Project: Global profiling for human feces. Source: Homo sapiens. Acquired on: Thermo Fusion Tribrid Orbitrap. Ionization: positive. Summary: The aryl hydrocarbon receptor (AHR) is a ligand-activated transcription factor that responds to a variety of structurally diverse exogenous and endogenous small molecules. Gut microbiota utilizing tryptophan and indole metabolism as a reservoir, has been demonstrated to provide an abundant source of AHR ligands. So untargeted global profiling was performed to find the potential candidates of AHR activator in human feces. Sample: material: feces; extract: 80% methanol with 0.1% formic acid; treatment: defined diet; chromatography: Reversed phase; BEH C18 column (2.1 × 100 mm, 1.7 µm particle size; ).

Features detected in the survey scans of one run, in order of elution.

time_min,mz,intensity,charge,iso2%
7.40,473.7934,1.1e6,2,-
7.40,482.3066,1.1e6,2,-
7.40,465.2802,5.6e5,2,-
7.40,361.1734,4.5e5,1,-
7.40,292.1543,2.8e5,-,-
7.40,376.2595,1.8e5,-,-
7.40,209.5861,1.7e5,-,-
7.40,307.2016,1.3e5,-,-
7.40,359.1964,9.6e4,-,-
7.40,377.1474,7.3e4,-,-
7.42,315.1227,1.3e6,1,-
7.42,562.3436,6.8e5,2,-
7.42,553.8303,5.3e5,2,-
7.42,200.1281,4.0e5,-,-
7.42,412.7461,3.8e5,2,-
7.42,297.1121,3.5e5,-,-
7.42,545.3170,3.2e5,2,-
7.42,295.1077,2.8e5,-,-
7.42,421.2594,2.6e5,2,-
7.42,309.2060,2.4e5,-,-
7.42,404.2329,1.6e5,-,-
7.42,479.2501,1.2e5,-,-
7.42,564.8214,9.5e4,2,-
7.42,197.5517,8.3e4,-,-
7.44,302.1022,1.8e5,-,-
7.46,195.0652,1.8e5,-,-
7.46,261.0757,1.4e5,-,-
7.46,165.0547,1.4e5,-,-
7.47,261.1121,1.2e5,-,-
7.47,201.1122,7.1e4,-,-
7.49,259.1441,1.1e6,1,-
7.49,414.7617,7.8e5,2,-
7.49,423.2750,7.7e5,2,-
7.49,241.1434,3.7e5,-,-
7.49,406.2485,3.6e5,-,-
7.49,267.1591,1.3e5,-,-
7.49,307.1903,8.2e4,-,-
7.51,465.2859,1.1e6,2,-
7.51,456.7724,8.8e5,2,-
7.51,448.2591,4.3e5,2,-
7.51,301.1182,2.6e5,-,-
7.51,334.1648,1.6e5,-,-
7.51,279.1591,9.4e4,-,-
7.51,287.2006,8.7e4,-,-
7.51,281.1495,7.1e4,-,-
7.51,393.2747,6.9e4,-,-
7.53,295.0965,9.2e5,1,-
7.53,339.1915,5.0e5,1,-
7.53,361.1734,4.0e5,-,-
7.53,331.1176,8.1e4,-,-
7.55,181.1224,1.3e6,1,-
7.55,227.1278,1.2e6,1,-
7.55,163.1119,8.8e5,1,-
7.55,267.1203,6.5e5,1,-
7.55,170.1176,5.2e5,1,-
7.55,504.3199,4.9e5,2,-
7.55,153.1275,4.5e5,-,-
7.55,495.8066,4.1e5,2,-
7.55,135.1170,3.7e5,-,-
7.55,262.1650,3.5e5,-,-
7.55,109.1014,3.4e5,-,-
7.55,487.2935,2.4e5,-,-
7.55,145.1013,2.3e5,-,-
7.55,173.0962,2.2e5,-,-
7.55,202.1438,1.7e5,-,-
7.55,245.1385,1.4e5,-,-
7.55,283.0940,1.3e5,-,-
7.55,131.0857,1.3e5,-,-
7.57,340.1755,1.3e6,1,-
7.57,584.3568,8.2e5,2,-
7.57,575.8435,4.7e5,2,-
7.57,567.3302,3.3e5,2,-
7.57,301.1547,2.8e5,-,-
7.57,290.1386,2.6e5,-,-
7.57,239.1391,1.5e5,-,-
7.57,586.8345,9.8e4,-,-
7.57,226.1439,8.8e4,-,-
7.57,459.3430,7.2e4,-,-
7.59,281.1020,1.1e6,1,-
7.59,637.3238,5.4e5,1,-
7.59,263.0915,2.5e5,-,-
7.59,443.2727,2.5e5,-,-
7.59,434.7593,2.5e5,-,-
7.59,221.0809,2.0e5,-,-
7.59,291.1704,2.0e5,-,-
7.59,468.2496,2.0e5,1,-
7.59,376.2596,1.7e5,-,-
7.59,273.1598,1.5e5,-,-
7.59,442.2337,1.0e5,-,-
7.61,239.0914,3.5e5,-,-
7.61,344.1129,2.4e5,-,-
7.61,474.3580,2.0e5,1,-
7.61,136.0395,1.2e5,-,-
7.61,484.2809,7.7e4,-,-
7.61,500.2758,7.2e4,-,-
7.63,321.1446,5.6e5,1,-
7.63,237.1850,4.6e5,-,-
7.63,245.1285,1.2e5,-,-
7.63,283.1329,1.1e5,-,-
7.65,428.2181,1.8e5,-,-
7.65,217.1223,8.9e4,-,-
7.65,193.5730,8.8e4,-,-
7.65,182.0651,7.5e4,-,-
7.67,289.1547,1.0e6,1,-
7.67,606.3699,7.2e5,2,-
7.67,487.2989,6.4e5,2,-
7.67,478.7856,5.2e5,2,-
7.67,436.7749,4.0e5,2,-
7.67,445.2882,3.7e5,2,-
7.67,589.3433,2.9e5,2,-
7.67,322.1762,2.4e5,-,-
7.67,428.2617,1.8e5,-,-
7.67,341.1860,1.6e5,-,-
7.67,329.1471,9.4e4,-,-
7.67,279.1522,8.4e4,-,-
7.67,359.1965,8.4e4,-,-
7.67,404.2658,7.1e4,-,-
7.69,448.3422,5.6e5,1,-
7.69,597.8566,5.1e5,2,-
7.69,526.3330,4.7e5,2,-
7.69,430.3316,3.5e5,1,-
7.69,517.8198,3.5e5,-,-
7.69,351.1914,2.9e5,-,-
7.69,468.3069,2.4e5,1,-
7.69,589.3024,2.1e5,-,-
7.69,509.3064,1.9e5,-,-
7.69,455.2654,1.2e5,-,-
7.69,609.3288,9.1e4,-,-
7.69,608.8475,7.8e4,-,-
7.71,335.1601,4.5e5,1,-
7.71,301.1183,3.6e5,-,-
7.71,257.1285,1.0e5,-,-
7.71,287.2006,1.0e5,-,-
7.71,357.1421,8.0e4,-,-
7.74,298.2013,1.9e5,-,-
7.76,465.2858,1.3e5,-,-
7.76,474.2710,1.0e5,-,-
7.76,189.0911,8.8e4,-,-
7.78,249.1121,8.2e5,1,-
7.78,207.1016,5.6e5,1,-
7.78,211.0601,1.6e5,-,-
7.78,285.1332,1.6e5,-,-
7.78,153.0547,1.6e5,-,-
7.78,223.1329,1.5e5,-,-
7.80,420.2493,1.1e6,1,-
7.80,628.3830,5.3e5,2,-
7.80,611.3564,2.1e5,2,-
7.80,186.2217,2.0e5,-,-
7.80,290.1423,1.6e5,-,-
7.80,302.1023,1.2e5,-,-
7.80,231.1016,1.1e5,-,-
7.80,205.1223,9.8e4,-,-
7.82,619.8697,3.9e5,2,-
7.82,509.3122,3.6e5,2,-
7.82,219.1380,2.9e5,-,-
7.82,500.7987,2.7e5,-,-
7.82,458.7881,2.7e5,-,-
7.82,548.3460,2.4e5,-,-
7.82,458.2903,2.2e5,-,-
7.82,539.8328,1.9e5,-,-
7.82,323.1965,1.7e5,-,-
7.82,201.1274,7.6e4,-,-
7.84,313.1070,2.4e5,-,-
7.84,339.1915,2.3e5,-,-
7.84,221.1173,8.7e4,-,-
7.84,295.0965,8.3e4,-,-
7.86,301.1547,3.4e5,-,-
7.86,273.1598,1.5e5,-,-
7.86,239.1278,1.4e5,-,-
7.86,188.1646,1.0e5,-,-
7.86,311.2216,8.5e4,-,-
7.88,488.2393,6.2e5,1,-
7.88,265.1071,3.8e5,-,-
7.88,191.1067,3.0e5,-,-
7.88,285.1234,2.6e5,-,-
7.88,165.0547,2.2e5,-,-
7.88,369.2020,2.0e5,-,-
7.88,223.0965,1.9e5,-,-
7.88,212.0917,1.1e5,-,-
7.88,403.2341,7.7e4,-,-
7.90,278.1387,2.2e5,-,-
7.91,271.1077,4.3e5,1,-
7.91,650.3962,4.0e5,2,-
7.91,641.8828,2.3e5,2,-
7.91,633.3696,2.1e5,2,-
7.91,225.1022,1.8e5,-,-
7.91,281.1020,1.1e5,-,-
7.91,404.2656,1.0e5,-,-
7.91,487.2987,8.6e4,-,-
7.91,397.3061,7.7e4,-,-
7.91,431.1927,7.0e4,-,-
7.91,309.1807,6.9e4,-,-
7.93,136.0217,2.0e5,-,-
7.93,164.1071,1.1e5,-,-
7.93,287.1390,1.1e5,-,-
7.93,442.2337,7.5e4,-,-
7.95,470.2650,8.3e5,1,-
7.95,492.3684,3.2e5,-,-
7.95,489.3145,1.8e5,-,-
7.95,222.1125,1.4e5,-,-
